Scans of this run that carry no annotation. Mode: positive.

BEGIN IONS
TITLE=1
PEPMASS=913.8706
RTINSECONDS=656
147.1259 83
200.9507 62
226.9507 263
362.9222 245
431.7800 81
442.3117 69
452.2331 71
482.3734 65
494.5666 999
495.5658 406
531.2338 77
543.2441 67
572.9111 65
591.2523 142
627.2668 70
677.3007 83
871.2224 65
882.3554 75
END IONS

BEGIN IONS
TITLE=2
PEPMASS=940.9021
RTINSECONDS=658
226.9497 346
283.2559 81
362.9292 80
378.8965 117
410.1942 77
430.9165 133
466.5266 100
480.5645 80
522.5974 999
522.6756 86
523.5980 511
524.5999 161
566.8832 75
783.7540 78
869.7646 100
896.7316 73
897.7750 73
924.4674 83
END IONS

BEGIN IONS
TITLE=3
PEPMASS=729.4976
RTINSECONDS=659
158.9667 204
184.8944 150
226.9541 150
233.9135 102
252.8776 236
294.9477 121
320.8619 176
321.8556 125
388.1458 119
430.9218 166
442.8634 110
498.9090 131
600.4356 112
660.7919 125
685.4335 743
686.4399 361
687.4413 254
729.4982 999
END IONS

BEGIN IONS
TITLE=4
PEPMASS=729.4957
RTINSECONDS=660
216.9287 94
226.9503 261
252.8752 267
261.1289 91
270.8932 94
320.8614 132
362.9218 130
367.9213 100
422.8858 92
430.9157 132
481.2298 92
518.3184 158
524.8274 145
551.7633 94
685.4364 419
686.4386 312
726.4497 127
729.5060 999
END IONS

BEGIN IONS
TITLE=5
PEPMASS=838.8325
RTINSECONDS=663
158.9631 176
213.2129 103
226.9525 999
228.9646 106
362.9290 131
430.9125 229
445.9535 101
468.7848 87
498.9044 153
543.7742 105
546.8185 87
566.8890 316
634.8680 200
702.8729 499
708.5453 106
723.8378 89
750.4567 92
770.8514 245
END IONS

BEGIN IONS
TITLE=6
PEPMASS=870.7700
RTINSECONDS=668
106.9483 102
158.9635 261
226.9533 999
252.8740 96
294.9398 150
311.9357 100
350.8814 106
362.9271 189
430.9182 147
456.8415 110
458.2848 94
524.7688 96
566.8920 232
569.2820 118
634.8773 163
702.8717 368
818.4211 100
867.5684 122
END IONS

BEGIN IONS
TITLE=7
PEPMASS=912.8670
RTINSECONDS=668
158.9659 129
226.9562 223
242.9215 97
362.9267 161
371.1690 86
441.2880 163
477.5464 100
481.5476 107
494.5662 999
495.5698 366
496.5712 191
496.8007 102
566.9100 98
651.8497 93
713.2672 105
793.0493 93
824.7314 107
834.8453 88
END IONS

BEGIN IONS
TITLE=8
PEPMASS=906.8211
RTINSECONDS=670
158.9634 531
226.9524 999
362.9226 470
363.9220 202
430.9142 277
452.4807 274
494.5630 488
498.8967 224
519.2411 168
566.8896 279
634.8862 220
702.8625 529
770.8466 307
825.5254 165
838.8404 139
886.5552 153
903.5658 446
904.5687 492
END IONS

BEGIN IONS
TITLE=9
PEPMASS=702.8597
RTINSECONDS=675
155.9699 119
158.9628 313
226.9498 735
262.1794 174
294.9401 224
362.9232 258
371.1524 182
389.3384 92
430.9115 999
431.9144 194
442.3228 114
494.5682 129
498.9008 95
501.2275 102
566.8882 149
594.7229 85
634.8851 110
669.4685 115
END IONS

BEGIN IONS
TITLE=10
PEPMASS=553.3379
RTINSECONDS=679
215.0616 50
298.3517 47
298.9123 47
309.2794 42
334.3108 60
366.9030 40
382.3132 49
441.2168 84
464.5279 54
497.2778 999
498.2807 355
499.2829 121
519.3420 43
550.5029 59
550.6255 47
551.3073 45
551.4375 42
551.6381 42
END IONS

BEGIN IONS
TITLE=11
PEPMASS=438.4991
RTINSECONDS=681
112.1093 343
173.0639 276
212.1550 999
253.9297 313
278.2443 261
372.2560 343
394.4499 306
436.4668 604
436.9624 283
END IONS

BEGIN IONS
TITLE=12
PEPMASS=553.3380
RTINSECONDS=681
159.0007 80
196.1894 75
277.1994 84
285.0593 93
337.0326 115
352.9781 80
385.2412 91
441.3212 153
461.5028 107
473.0995 81
497.3988 999
497.5253 81
498.3991 323
506.6630 119
508.6622 138
532.7086 89
550.7643 393
551.7554 151
END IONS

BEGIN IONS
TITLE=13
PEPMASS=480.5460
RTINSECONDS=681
121.0203 433
123.1450 318
184.9351 369
230.9776 267
244.9729 286
258.7293 267
314.1662 235
343.2184 242
408.4327 223
441.4019 999
442.4126 223
442.9833 318
458.9789 286
END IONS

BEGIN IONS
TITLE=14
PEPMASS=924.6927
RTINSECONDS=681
227.0045 224
244.0005 165
346.2628 138
363.2593 222
394.4416 999
395.4413 397
419.3361 173
475.4146 528
476.4095 156
477.4163 241
508.7067 195
509.7104 154
528.6411 136
536.7017 146
703.0551 144
868.8344 121
922.2340 171
922.8016 136
END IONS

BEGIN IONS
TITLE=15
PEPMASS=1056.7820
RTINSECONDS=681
159.0020 95
227.0027 162
244.0142 83
264.1527 94
295.0020 87
305.2682 86
363.0158 114
378.9842 97
393.4403 139
394.4405 999
395.4424 151
548.5421 91
607.5176 108
608.5555 109
647.9106 98
663.6028 159
919.9909 89
1011.4173 103
END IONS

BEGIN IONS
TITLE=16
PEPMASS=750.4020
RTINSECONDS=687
158.9998 187
205.0849 91
227.0037 290
339.2876 95
363.0158 102
434.9924 93
448.0107 165
494.6958 131
685.5941 98
696.5046 125
709.5520 999
709.8063 93
710.5604 522
711.5482 577
712.5576 110
712.6093 108
747.0244 320
748.0349 227
END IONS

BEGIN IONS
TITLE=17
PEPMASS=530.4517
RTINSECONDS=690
146.9787 26
158.9613 117
214.9073 35
215.1204 35
226.9511 165
242.2891 27
282.2758 26
284.8431 36
302.8559 27
316.7881 27
351.1984 27
362.9242 31
430.9228 53
432.9144 29
488.3150 29
527.4122 27
528.5495 37
530.4553 999
END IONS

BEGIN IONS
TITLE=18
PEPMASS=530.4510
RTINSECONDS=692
158.9681 62
181.0865 46
226.9523 333
297.9954 54
333.2829 54
362.9256 50
394.8934 37
397.8694 52
430.9085 44
443.7911 47
459.1379 42
463.2627 47
486.9574 43
487.3747 36
491.3753 39
498.9062 39
528.5489 149
530.4565 999
END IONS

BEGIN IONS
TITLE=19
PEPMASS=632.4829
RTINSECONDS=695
158.9635 92
173.1600 26
221.1740 24
226.9498 189
234.1774 37
262.1780 49
294.9326 33
358.2386 38
362.9229 148
374.2997 30
376.2438 999
377.2446 212
378.2521 37
430.9133 206
470.3028 27
498.9008 33
598.6930 27
632.4819 358
END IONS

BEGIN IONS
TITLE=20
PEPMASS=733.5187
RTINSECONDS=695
90.9720 54
158.9629 120
181.1306 49
226.9501 192
226.9934 50
294.9426 59
311.1693 65
362.9236 63
371.2393 55
407.3190 48
430.9127 339
494.5585 87
498.8868 65
566.8990 104
598.7612 44
698.4771 47
729.5511 44
733.5204 999
END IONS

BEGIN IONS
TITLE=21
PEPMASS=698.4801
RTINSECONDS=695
133.1062 117
226.9482 999
264.2525 94
277.1376 90
311.2910 138
362.9284 295
376.2425 380
378.2496 94
430.9109 368
498.8930 100
566.8862 312
566.9535 100
632.4900 245
632.9933 119
633.4879 194
634.8638 242
696.6489 176
698.4804 535
END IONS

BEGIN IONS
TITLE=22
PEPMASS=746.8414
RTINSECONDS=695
158.9677 113
226.9511 274
352.8167 111
354.8084 109
430.9118 220
472.9005 145
473.9095 115
494.5638 243
495.6800 142
540.9050 105
546.8882 117
608.8803 124
681.5637 130
709.3772 999
710.3824 130
744.8203 155
745.1923 109
746.8454 415
END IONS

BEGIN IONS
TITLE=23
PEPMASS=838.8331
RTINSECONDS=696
158.9609 203
163.0298 75
226.9489 999
227.9543 111
267.1594 75
294.9397 115
317.2005 74
362.9276 117
376.2443 101
430.9132 200
432.9155 78
498.9014 115
566.8817 373
635.8975 77
702.8598 289
770.8860 141
835.5444 78
836.5309 170
END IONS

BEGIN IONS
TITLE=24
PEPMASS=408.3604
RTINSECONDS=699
57.0450 38
134.0947 52
134.8206 42
148.1095 139
149.1092 36
167.9876 43
226.9458 38
232.9097 38
274.1083 44
336.2650 63
337.2757 62
338.2885 42
367.0072 37
371.1560 39
389.2557 53
405.4945 38
406.2077 49
408.3606 999
END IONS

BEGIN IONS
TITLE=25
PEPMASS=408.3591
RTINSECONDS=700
132.9804 52
134.0982 73
148.1084 61
214.9007 69
226.9543 116
228.2643 52
229.0469 52
242.9268 59
250.8829 50
265.1827 48
270.9769 71
336.2654 67
337.2757 69
340.9593 51
343.1606 57
387.2164 56
406.2221 60
408.3596 999
END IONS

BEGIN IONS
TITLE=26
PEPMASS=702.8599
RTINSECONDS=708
158.9998 784
221.2280 116
227.0055 819
289.1627 116
295.0083 222
322.9900 96
334.3538 93
363.0131 320
364.0210 146
380.0176 107
431.0149 999
432.0212 120
494.6785 140
499.0190 309
567.0209 357
609.0275 107
635.0308 175
700.6939 122
END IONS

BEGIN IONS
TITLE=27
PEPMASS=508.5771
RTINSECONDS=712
226.9456 21
242.2760 21
244.9415 19
254.2805 21
256.2610 59
256.2974 27
257.2645 18
257.3083 18
281.7970 18
284.2936 45
352.9116 23
371.1642 25
407.9476 20
441.1781 20
466.3377 18
481.1490 17
506.5561 34
508.5788 999
END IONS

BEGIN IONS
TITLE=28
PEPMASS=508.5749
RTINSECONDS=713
241.2673 18
243.9411 22
254.2966 21
256.2636 68
257.2709 22
257.3134 17
268.2713 19
271.3209 18
284.2884 62
326.3419 19
408.4908 21
409.2313 28
439.1520 28
443.3916 21
457.3173 19
471.7911 18
506.5601 38
508.5788 999
END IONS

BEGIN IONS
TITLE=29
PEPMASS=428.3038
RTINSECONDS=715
134.0935 51
140.1059 40
148.1095 52
158.9645 185
168.0546 61
226.9500 999
227.9526 87
293.2029 40
294.9361 39
311.2930 78
318.1840 40
356.2003 40
356.2429 62
357.2171 50
358.2068 116
426.2872 54
426.3899 42
428.3068 415
END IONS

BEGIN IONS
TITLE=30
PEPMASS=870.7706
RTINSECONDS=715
158.9611 258
226.9508 999
294.9334 220
326.8087 126
352.8362 128
362.9266 303
377.2778 110
430.9131 238
432.9125 104
453.5231 96
498.8943 307
499.9073 96
530.9675 124
566.8842 277
567.8842 163
634.8764 161
702.8576 138
867.5724 130
END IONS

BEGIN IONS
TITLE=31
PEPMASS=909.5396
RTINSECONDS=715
158.9628 201
226.9505 999
227.9539 185
362.9261 458
430.9149 258
494.5634 439
495.5750 232
498.8937 226
517.2433 136
578.2719 132
593.2757 171
634.8729 399
662.3102 138
663.3082 230
702.8622 147
770.8514 309
905.5638 305
906.5735 214
END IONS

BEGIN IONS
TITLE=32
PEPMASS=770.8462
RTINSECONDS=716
141.0569 91
158.9627 311
159.9646 69
160.9655 65
226.9488 999
227.9483 66
295.2170 100
315.1519 79
359.2354 69
362.9201 211
430.9129 279
496.1772 68
498.8959 440
501.9086 68
566.8900 371
634.8751 333
702.8490 86
769.0216 76
END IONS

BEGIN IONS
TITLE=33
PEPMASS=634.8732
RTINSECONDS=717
158.9614 275
204.9951 75
226.9500 627
294.9378 72
362.9266 525
363.9938 66
364.8906 67
376.2460 999
377.2514 207
430.9150 339
431.9139 68
498.9013 119
500.9336 70
510.5436 75
566.8869 68
631.8939 70
632.4820 209
632.5606 129
END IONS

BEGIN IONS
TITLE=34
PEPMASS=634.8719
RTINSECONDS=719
158.9629 391
224.9657 51
226.9510 829
234.1844 69
262.1829 121
270.3190 56
294.9400 85
347.3010 51
362.9260 959
363.9308 164
364.9262 76
376.2451 999
377.2500 273
430.9136 735
431.9139 66
498.8982 159
499.8990 64
632.4858 189
END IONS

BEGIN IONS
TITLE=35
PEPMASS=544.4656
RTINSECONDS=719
107.9610 93
132.9805 99
158.9696 97
193.0116 87
218.9227 97
226.9497 170
270.9754 81
305.1385 91
310.3199 83
361.2990 85
362.9315 79
398.3167 79
487.4081 87
488.3840 93
528.1835 83
541.8439 132
542.5146 143
544.4676 999
END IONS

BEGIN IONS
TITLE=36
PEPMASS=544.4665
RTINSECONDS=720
135.0335 666
189.0367 653
216.9769 839
270.0764 639
271.0685 693
322.9480 799
339.0081 866
339.0521 639
341.1409 733
363.0225 706
434.9955 720
452.9505 786
479.1447 653
510.9634 653
541.4402 639
541.6254 999
542.0146 733
542.7640 666
END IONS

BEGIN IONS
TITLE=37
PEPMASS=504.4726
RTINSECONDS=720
184.9352 977
252.9341 444
280.3262 621
301.2810 444
320.9423 555
371.2547 721
388.9519 999
439.2655 488
444.2443 533
448.0237 433
456.9629 444
462.4858 433
465.3928 522
467.9084 500
501.4458 611
502.2446 411
502.4610 422
502.6067 777
END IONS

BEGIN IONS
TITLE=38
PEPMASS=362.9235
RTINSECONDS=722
159.0402 549
191.0777 35
227.0592 999
228.0587 38
228.2572 40
229.1815 34
235.2093 42
280.2705 50
322.3929 54
328.3685 34
360.4102 72
361.3602 67
361.4090 33
END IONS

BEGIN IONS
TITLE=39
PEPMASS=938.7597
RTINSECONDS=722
227.0602 999
266.0960 94
295.0808 261
363.1037 296
380.1011 98
431.1225 222
522.8522 133
567.1703 126
635.1772 152
635.2312 148
703.2036 196
771.2289 205
773.2421 124
801.7110 104
803.0080 100
841.9905 107
925.0058 91
935.9961 176
END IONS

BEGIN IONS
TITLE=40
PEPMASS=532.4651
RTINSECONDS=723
75.0710 90
121.1587 90
133.1754 109
159.0380 305
164.0205 125
185.2256 109
225.2621 109
227.0582 769
230.0291 128
363.0921 170
431.0957 88
465.4317 92
485.5916 109
514.7119 92
518.2494 104
530.6294 107
530.7216 206
530.7830 999
END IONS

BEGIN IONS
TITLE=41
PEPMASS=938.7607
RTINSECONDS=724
159.0375 201
217.0340 91
227.0599 999
295.0838 102
431.1151 121
432.1177 96
494.8006 100
499.1464 253
520.8376 105
522.8446 199
534.5234 98
557.4867 123
585.5314 93
635.1753 125
703.1858 107
771.2295 249
855.6494 112
924.0093 121
END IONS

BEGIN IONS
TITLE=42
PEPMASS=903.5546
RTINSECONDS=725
227.0603 999
363.1041 410
431.1249 312
515.4881 165
520.4901 302
521.5051 167
531.4913 172
575.5424 211
591.5374 329
592.5530 222
635.1881 267
661.6169 286
703.1999 257
771.2175 203
883.9673 230
885.9835 183
886.9772 183
901.9802 376
END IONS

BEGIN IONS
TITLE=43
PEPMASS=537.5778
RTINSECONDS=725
108.0194 301
121.1611 290
159.0455 319
169.1806 290
188.2375 360
227.0581 544
249.2663 278
329.9112 278
338.0151 272
441.5174 331
442.5032 366
493.7984 355
494.7959 272
495.7530 349
497.2479 313
534.7287 999
535.6021 272
535.7255 296
END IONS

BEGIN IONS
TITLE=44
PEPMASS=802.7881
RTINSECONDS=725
122.1515 96
123.1503 89
159.0398 335
218.0367 89
227.0586 999
228.0668 154
259.1022 98
295.0769 87
305.3137 94
363.1036 281
364.0992 96
431.1237 420
495.8150 89
499.1423 231
532.7311 106
567.1660 227
635.1752 140
708.5928 92
END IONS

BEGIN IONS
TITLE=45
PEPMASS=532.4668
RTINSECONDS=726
95.1319 97
134.0014 87
159.0383 220
161.2075 95
163.0148 78
177.1703 97
197.2273 87
227.0593 999
228.0575 131
260.0414 89
264.2867 84
283.9417 76
363.0981 182
431.1166 203
436.1345 80
529.6072 106
530.6306 154
530.7816 806
END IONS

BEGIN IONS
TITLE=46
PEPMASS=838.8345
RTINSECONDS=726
142.8354 68
227.0598 999
228.0673 101
229.0638 61
243.0376 61
295.0836 68
297.0213 67
363.1050 127
398.3293 68
431.1235 156
499.1344 55
567.1606 337
568.1721 60
635.1887 197
703.2035 273
704.2162 87
797.1450 55
799.0516 57
END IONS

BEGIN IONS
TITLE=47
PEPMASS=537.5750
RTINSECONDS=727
120.1461 520
159.1884 489
168.1718 489
181.1889 562
184.2082 489
199.0854 468
199.2487 583
227.0550 520
249.2751 541
299.0594 489
318.9533 572
329.0142 593
337.0957 645
399.2397 510
427.5089 500
492.7918 999
520.8225 583
534.7362 624
END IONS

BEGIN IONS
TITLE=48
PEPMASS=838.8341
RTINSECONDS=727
159.0395 331
227.0600 999
228.0615 94
284.2467 93
363.0994 259
391.4609 74
431.1223 333
431.1639 85
499.1278 101
499.1659 90
539.5145 77
567.1647 407
567.2277 99
568.1591 91
635.1822 242
639.4719 77
703.1928 398
704.1977 91
END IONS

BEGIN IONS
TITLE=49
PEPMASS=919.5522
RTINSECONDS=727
227.0602 999
363.0969 269
424.4308 251
477.4930 424
490.4762 324
491.4881 291
505.4967 251
507.5164 383
535.5273 314
536.4849 347
562.5324 354
563.5306 468
578.5724 369
579.5764 413
591.5453 321
659.5980 299
703.1885 321
720.2118 314
END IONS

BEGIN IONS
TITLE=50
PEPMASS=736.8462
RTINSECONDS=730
159.0422 197
197.1160 100
227.0608 999
228.0590 98
295.0799 98
327.3848 115
363.1018 240
365.1011 204
431.1167 284
432.1288 163
494.8039 115
497.7985 102
499.1424 214
567.1470 221
614.7994 104
630.7141 112
682.1452 100
703.2172 110
END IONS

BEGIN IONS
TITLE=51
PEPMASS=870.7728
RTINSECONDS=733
98.8515 92
159.0404 87
227.0615 999
228.0653 157
363.0986 319
421.0942 108
429.1131 94
431.1179 268
499.1361 140
567.1608 303
619.6492 112
673.7123 106
703.1880 118
807.1675 88
824.7169 126
839.2528 150
867.9864 116
868.9857 94
END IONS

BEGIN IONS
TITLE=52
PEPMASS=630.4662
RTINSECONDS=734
154.1583 99
159.0402 356
172.1818 119
227.0611 999
227.0968 107
233.2289 103
234.2582 259
346.3954 111
363.1012 904
374.4061 109
376.4242 271
377.4335 164
397.0553 109
431.1220 487
432.1246 119
499.1379 366
627.6423 101
628.7018 144
END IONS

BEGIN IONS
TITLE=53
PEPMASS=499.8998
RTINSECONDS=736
91.0237 38
159.0420 147
184.9788 42
227.0591 999
229.0702 54
253.0008 46
295.0759 51
295.2634 54
299.2691 41
321.0194 39
363.0959 302
431.1106 51
433.1290 41
495.8043 76
496.8105 378
497.2043 50
497.5258 48
497.8162 113
END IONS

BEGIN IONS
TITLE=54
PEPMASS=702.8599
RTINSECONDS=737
130.0509 84
159.0383 792
193.1774 83
217.0494 86
227.0597 996
228.0608 84
229.0621 128
243.0468 84
295.0721 97
306.1587 99
315.2014 86
363.1019 383
431.1203 999
449.9117 83
494.8086 128
499.1389 266
567.1525 137
700.9196 172
END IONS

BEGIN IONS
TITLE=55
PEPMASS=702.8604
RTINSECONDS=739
159.0005 298
161.0094 84
163.1000 67
227.0064 999
295.0079 95
323.2373 74
342.3289 77
343.3389 69
363.0121 311
431.0171 670
431.0802 76
432.0160 133
433.0262 101
499.0203 197
567.0302 129
568.0214 78
644.9323 83
700.7969 92
END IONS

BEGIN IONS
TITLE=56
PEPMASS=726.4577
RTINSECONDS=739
159.0021 11
685.5997 999
685.7194 11
686.4595 11
686.6013 549
687.6051 139
687.7563 14
688.6109 35
END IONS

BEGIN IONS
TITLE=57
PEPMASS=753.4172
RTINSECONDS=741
158.9614 84
168.9983 65
216.9223 82
226.9538 116
292.9655 62
430.9152 93
488.8822 61
503.3432 69
634.8815 61
685.4379 999
686.3015 69
686.4433 411
687.4537 171
688.4387 88
709.3864 125
710.3876 127
711.3831 210
711.6569 61
END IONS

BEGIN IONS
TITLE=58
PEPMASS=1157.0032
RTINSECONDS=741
166.0948 42
181.1987 36
226.9492 242
362.9259 53
367.2067 38
379.9282 40
494.5658 999
495.5689 296
496.5744 61
636.8641 38
686.4481 46
688.4547 45
838.8360 42
875.7692 40
889.3096 38
986.6890 38
1051.2456 37
1066.7323 36
END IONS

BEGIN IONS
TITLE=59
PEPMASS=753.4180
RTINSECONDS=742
94.0659 44
95.0860 53
184.8816 44
379.9071 48
386.3156 47
394.3374 47
684.3112 45
685.4333 999
686.4327 381
687.4414 159
709.3776 159
710.3835 91
711.3729 86
712.3810 72
726.4567 49
751.5048 47
751.5750 49
753.4231 125
END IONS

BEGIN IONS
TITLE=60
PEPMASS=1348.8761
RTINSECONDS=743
226.9492 77
260.9533 35
362.9211 50
568.8893 39
659.0062 36
665.4439 43
685.4337 999
686.4367 549
686.7930 35
687.4375 96
687.6110 59
688.4437 47
691.3687 39
705.4074 38
777.8060 35
998.3289 40
1280.8715 39
1348.8735 177
END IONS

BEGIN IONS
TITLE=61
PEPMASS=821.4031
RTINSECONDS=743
156.1312 75
157.0923 74
160.9655 85
161.1068 100
163.1242 80
200.9595 71
226.9503 245
362.9263 136
515.8766 72
580.1869 80
642.5447 72
644.6756 75
685.4349 999
686.4380 406
687.4460 131
691.7456 80
705.4655 74
770.8939 71
END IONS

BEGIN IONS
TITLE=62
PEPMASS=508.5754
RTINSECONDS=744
228.9555 56
242.1849 56
243.9319 48
257.2650 66
262.8563 57
270.3070 66
271.3133 61
278.2816 72
284.3103 51
285.2911 52
318.1012 52
371.1660 72
404.0512 53
439.1404 59
444.7981 51
493.4662 49
505.5120 53
508.5777 999
END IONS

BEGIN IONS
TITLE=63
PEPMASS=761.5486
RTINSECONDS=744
158.9651 167
223.0936 66
226.9494 320
227.9584 109
301.7806 76
336.9234 68
362.9257 76
421.8753 74
449.3052 66
496.2866 87
520.8326 83
607.5444 79
685.4263 93
692.8306 96
717.4355 74
757.5246 137
758.0418 76
761.5446 999
END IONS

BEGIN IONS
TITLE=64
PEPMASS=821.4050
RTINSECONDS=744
140.0583 66
161.1051 64
162.1059 65
163.1212 53
226.9502 166
362.9208 51
415.0270 55
430.9261 93
446.8826 52
498.8928 97
570.8551 52
615.0095 53
681.4797 52
685.4330 999
686.4333 302
686.5916 51
702.8649 70
704.4542 52
END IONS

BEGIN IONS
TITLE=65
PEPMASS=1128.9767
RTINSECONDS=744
226.9522 123
243.9412 67
311.9262 105
351.2552 73
447.8919 103
464.6604 67
466.5300 999
467.5339 359
468.5370 146
523.5844 73
701.3987 73
842.5857 73
871.0862 69
1030.7396 92
1030.8611 80
1048.8837 70
1126.1265 122
1128.9747 99
END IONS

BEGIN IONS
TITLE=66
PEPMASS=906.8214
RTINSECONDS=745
226.9513 999
227.9592 92
294.9380 96
362.9278 317
392.3842 71
430.9136 186
460.2241 66
498.9022 210
566.8835 112
606.2927 131
634.8749 271
702.8631 256
770.8467 271
770.9490 69
838.8323 91
839.8522 75
903.5641 118
904.5674 178
END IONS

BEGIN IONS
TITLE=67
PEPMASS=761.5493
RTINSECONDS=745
158.9619 96
218.9168 82
226.9508 167
294.9372 109
301.2395 85
349.2641 87
362.9465 109
528.9337 109
535.4032 84
556.8583 87
663.4675 166
664.4485 123
685.4399 134
757.0705 85
757.5470 85
759.5095 85
759.5698 96
761.5518 999
END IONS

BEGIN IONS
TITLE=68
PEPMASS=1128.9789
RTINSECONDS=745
158.9585 72
226.9484 197
301.8409 76
362.9248 113
437.8885 69
447.9374 75
466.5354 999
467.5393 559
468.5422 87
498.9054 148
513.4033 79
514.2380 79
566.8704 119
583.2845 71
1014.2482 72
1051.3787 91
1064.7219 81
1089.7810 94
END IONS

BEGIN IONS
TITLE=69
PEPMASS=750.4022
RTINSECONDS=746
158.0224 83
226.9506 306
227.9519 92
284.8053 88
303.8846 95
343.1277 96
378.8922 101
608.4849 88
685.4380 999
686.4393 270
709.3759 884
710.3826 388
711.3767 396
712.3795 178
726.4640 96
746.8719 103
747.8522 149
750.4066 121
END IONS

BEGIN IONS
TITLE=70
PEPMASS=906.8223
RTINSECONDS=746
158.9640 295
226.9518 999
227.9521 203
294.9398 82
362.9248 401
430.9149 188
498.9019 98
521.2537 110
566.8903 140
576.2689 101
591.2581 94
634.8805 333
702.8600 171
770.8486 265
771.8466 82
902.5637 109
903.5603 87
904.5787 118
END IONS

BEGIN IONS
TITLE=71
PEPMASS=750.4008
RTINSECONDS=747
158.9622 145
203.1074 79
226.9491 157
294.9375 79
320.8531 111
430.9122 88
494.5840 84
610.6969 93
685.4313 503
686.4349 190
693.3679 84
709.3822 999
710.3820 718
711.3830 598
712.3837 374
747.8408 96
748.8574 146
750.4103 163
END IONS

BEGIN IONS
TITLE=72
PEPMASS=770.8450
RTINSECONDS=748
95.1289 50
158.9633 223
174.9462 67
226.9506 999
253.9378 49
294.9415 86
362.9259 377
416.9981 68
430.9123 315
431.9102 54
498.8992 306
498.9753 64
566.8852 203
630.4995 49
634.8738 129
667.8093 59
702.8608 68
704.8645 79
END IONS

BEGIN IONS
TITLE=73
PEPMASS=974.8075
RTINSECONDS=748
226.9508 999
311.2553 99
362.9261 439
363.9254 124
403.9692 71
430.9110 295
441.2987 112
466.5310 120
494.5626 94
498.9044 115
566.8908 155
634.8682 226
659.9526 78
685.4362 110
702.8571 369
770.8361 135
838.8331 311
906.8080 89
END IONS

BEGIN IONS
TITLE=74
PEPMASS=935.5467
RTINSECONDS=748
158.9596 206
226.9500 484
277.1736 116
362.9276 347
363.9331 137
388.8517 157
430.9085 157
503.2431 999
504.2472 233
515.3264 112
520.2555 145
566.8796 153
607.2509 121
608.2509 155
693.2916 298
694.2974 151
933.5684 155
935.5485 450
END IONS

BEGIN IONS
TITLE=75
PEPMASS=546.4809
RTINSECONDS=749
189.9855 95
226.9430 77
262.0254 69
292.9577 80
329.0471 108
346.9616 80
350.3992 73
359.2962 84
411.8275 71
413.0240 67
480.3889 73
482.2928 77
522.8398 84
543.3853 78
543.5714 93
544.4771 86
544.5357 166
546.4835 999
END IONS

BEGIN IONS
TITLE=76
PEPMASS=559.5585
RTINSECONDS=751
170.2053 395
200.9565 362
226.9501 677
227.9451 387
263.0892 378
284.9153 403
333.1970 378
352.8930 435
353.8982 395
357.8858 403
420.8805 636
425.8875 516
431.9391 362
434.8935 556
520.5066 419
526.3261 467
557.3318 395
559.5565 999
END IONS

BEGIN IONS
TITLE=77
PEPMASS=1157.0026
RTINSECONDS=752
158.9640 72
226.9479 243
362.9178 140
430.9110 103
432.9076 155
494.5621 999
494.8254 68
495.5673 522
496.5657 157
558.4836 66
634.8806 66
762.8293 71
880.7545 69
904.2833 66
1037.7507 66
1065.3748 69
1124.7263 69
1153.7139 75
END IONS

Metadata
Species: Cyanobacteria
Acquired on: maXis
Preparation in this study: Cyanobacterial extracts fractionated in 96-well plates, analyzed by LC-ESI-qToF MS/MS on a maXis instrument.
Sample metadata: method: LC-ESI-qToF MS/MS, maXis
Project: Cyanobacteria
